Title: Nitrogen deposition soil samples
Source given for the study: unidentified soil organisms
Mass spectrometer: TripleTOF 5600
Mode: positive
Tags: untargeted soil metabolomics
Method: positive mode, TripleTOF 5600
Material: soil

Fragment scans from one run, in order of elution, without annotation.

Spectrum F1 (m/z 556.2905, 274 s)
moz: 556.2986 rel_int: 29
moz: 539.2683 rel_int: 9
moz: 521.2499 rel_int: 100
moz: 503.2391 rel_int: 13
moz: 427.2282 rel_int: 12
moz: 299.1335 rel_int: 35
moz: 299.1125 rel_int: 16
moz: 293.1473 rel_int: 10
moz: 281.1177 rel_int: 6
moz: 275.1313 rel_int: 9
moz: 275.1214 rel_int: 3
moz: 261.1141 rel_int: 6
moz: 253.1280 rel_int: 6
moz: 247.1385 rel_int: 4
moz: 243.1035 rel_int: 26
moz: 235.1091 rel_int: 3
moz: 229.1291 rel_int: 48
moz: 215.1129 rel_int: 5
moz: 215.1073 rel_int: 11
moz: 211.1080 rel_int: 11
moz: 199.1105 rel_int: 4
moz: 197.0901 rel_int: 13
moz: 193.1015 rel_int: 8
moz: 183.1120 rel_int: 25
moz: 181.1002 rel_int: 8
moz: 173.0981 rel_int: 22
moz: 159.0823 rel_int: 2
moz: 117.0675 rel_int: 2

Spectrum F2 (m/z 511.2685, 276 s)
moz: 493.2524 rel_int: 98
moz: 465.2552 rel_int: 41
moz: 321.2106 rel_int: 45
moz: 229.1180 rel_int: 100
moz: 211.1095 rel_int: 73
moz: 183.1154 rel_int: 47
moz: 181.0953 rel_int: 42
moz: 129.0774 rel_int: 7

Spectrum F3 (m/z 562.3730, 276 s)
moz: 562.3650 rel_int: 100
moz: 449.2994 rel_int: 11
moz: 378.2269 rel_int: 14
moz: 261.1282 rel_int: 9
moz: 237.0794 rel_int: 3
moz: 234.1288 rel_int: 8
moz: 110.0721 rel_int: 11
moz: 86.0949 rel_int: 8

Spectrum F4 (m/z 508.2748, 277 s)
moz: 508.2714 rel_int: 100
moz: 473.2840 rel_int: 23
moz: 473.2625 rel_int: 23
moz: 462.1698 rel_int: 31
moz: 445.2266 rel_int: 30
moz: 437.2738 rel_int: 22
moz: 419.3025 rel_int: 29
moz: 395.2200 rel_int: 21
moz: 325.0715 rel_int: 38
moz: 273.1398 rel_int: 12
moz: 259.0792 rel_int: 11
moz: 243.1386 rel_int: 22
moz: 241.1111 rel_int: 17
moz: 236.1606 rel_int: 33
moz: 230.1198 rel_int: 16
moz: 229.1183 rel_int: 32
moz: 209.0770 rel_int: 38
moz: 199.1107 rel_int: 5
moz: 191.1442 rel_int: 15
moz: 187.0963 rel_int: 5
moz: 185.1338 rel_int: 10
moz: 185.0925 rel_int: 5
moz: 161.0630 rel_int: 18
moz: 133.1072 rel_int: 4
moz: 119.0863 rel_int: 8
moz: 91.0571 rel_int: 12
moz: 80.0486 rel_int: 16
moz: 69.0341 rel_int: 3
moz: 46.0677 rel_int: 22

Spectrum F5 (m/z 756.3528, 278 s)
moz: 756.3488 rel_int: 100
moz: 713.3429 rel_int: 2
moz: 712.4360 rel_int: 5
moz: 712.4086 rel_int: 7
moz: 712.3644 rel_int: 85
moz: 712.3402 rel_int: 9
moz: 653.3442 rel_int: 2
moz: 653.2972 rel_int: 34
moz: 653.2834 rel_int: 9
moz: 653.2702 rel_int: 2
moz: 323.1318 rel_int: 5
moz: 323.1226 rel_int: 11
moz: 291.0986 rel_int: 10

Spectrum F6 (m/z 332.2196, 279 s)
moz: 332.2178 rel_int: 100
moz: 296.2642 rel_int: 10
moz: 195.0658 rel_int: 2
moz: 187.1495 rel_int: 8
moz: 135.1192 rel_int: 5
moz: 133.0633 rel_int: 5
moz: 131.0919 rel_int: 3
moz: 107.0844 rel_int: 2
moz: 101.9486 rel_int: 5
moz: 95.0837 rel_int: 3
moz: 93.0721 rel_int: 14
moz: 79.0572 rel_int: 7
moz: 69.0741 rel_int: 4
moz: 43.0186 rel_int: 2

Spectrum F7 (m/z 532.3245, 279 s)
moz: 478.2704 rel_int: 46
moz: 440.1850 rel_int: 22
moz: 254.1797 rel_int: 100
moz: 245.1326 rel_int: 16
moz: 223.1395 rel_int: 16
moz: 169.1019 rel_int: 54

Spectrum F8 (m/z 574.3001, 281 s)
moz: 525.2853 rel_int: 21
moz: 507.2591 rel_int: 47
moz: 507.2422 rel_int: 47
moz: 489.2212 rel_int: 38
moz: 295.1249 rel_int: 8
moz: 287.1971 rel_int: 4
moz: 287.1576 rel_int: 8
moz: 279.1631 rel_int: 15
moz: 279.1375 rel_int: 27
moz: 279.1164 rel_int: 4
moz: 269.1464 rel_int: 8
moz: 261.1130 rel_int: 81
moz: 247.1356 rel_int: 11
moz: 243.0986 rel_int: 40
moz: 237.1338 rel_int: 4
moz: 229.1240 rel_int: 100
moz: 229.0486 rel_int: 7
moz: 215.1029 rel_int: 22
moz: 211.1149 rel_int: 37
moz: 205.0860 rel_int: 10
moz: 197.0970 rel_int: 20
moz: 187.1118 rel_int: 19
moz: 185.0626 rel_int: 6
moz: 183.1170 rel_int: 19
moz: 181.1009 rel_int: 12
moz: 175.1135 rel_int: 3
moz: 159.0803 rel_int: 3
moz: 157.1055 rel_int: 3
moz: 149.0224 rel_int: 23
moz: 143.0919 rel_int: 11
moz: 97.0300 rel_int: 5

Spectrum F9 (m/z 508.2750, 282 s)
moz: 508.2758 rel_int: 100
moz: 473.2870 rel_int: 4
moz: 292.2108 rel_int: 6
moz: 291.1434 rel_int: 18
moz: 261.1248 rel_int: 14
moz: 244.1075 rel_int: 3
moz: 229.1343 rel_int: 11
moz: 187.0751 rel_int: 2
moz: 171.0812 rel_int: 2
moz: 161.0999 rel_int: 7
moz: 155.0658 rel_int: 2
moz: 69.0389 rel_int: 4
moz: 46.0686 rel_int: 19

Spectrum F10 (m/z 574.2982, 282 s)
moz: 574.2914 rel_int: 30
moz: 539.3009 rel_int: 19
moz: 525.2348 rel_int: 14
moz: 507.2267 rel_int: 83
moz: 489.2128 rel_int: 100
moz: 355.1496 rel_int: 8
moz: 303.1682 rel_int: 7
moz: 279.1566 rel_int: 14
moz: 279.1236 rel_int: 21
moz: 261.1164 rel_int: 53
moz: 261.1049 rel_int: 20
moz: 247.1346 rel_int: 26
moz: 229.1210 rel_int: 59
moz: 203.0665 rel_int: 6
moz: 183.1129 rel_int: 33
moz: 181.1001 rel_int: 6
moz: 175.0725 rel_int: 5
moz: 173.0971 rel_int: 5
moz: 169.0982 rel_int: 11
moz: 163.0797 rel_int: 16
moz: 149.0225 rel_int: 58

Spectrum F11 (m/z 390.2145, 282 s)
moz: 373.1826 rel_int: 100
moz: 173.0828 rel_int: 22
moz: 173.0727 rel_int: 5
moz: 155.0703 rel_int: 22
moz: 111.0506 rel_int: 12
moz: 111.0420 rel_int: 3
moz: 101.0607 rel_int: 9
moz: 83.0471 rel_int: 9

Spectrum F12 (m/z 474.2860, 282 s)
moz: 474.2874 rel_int: 100
moz: 411.1877 rel_int: 23
moz: 121.0659 rel_int: 21
moz: 113.0556 rel_int: 4
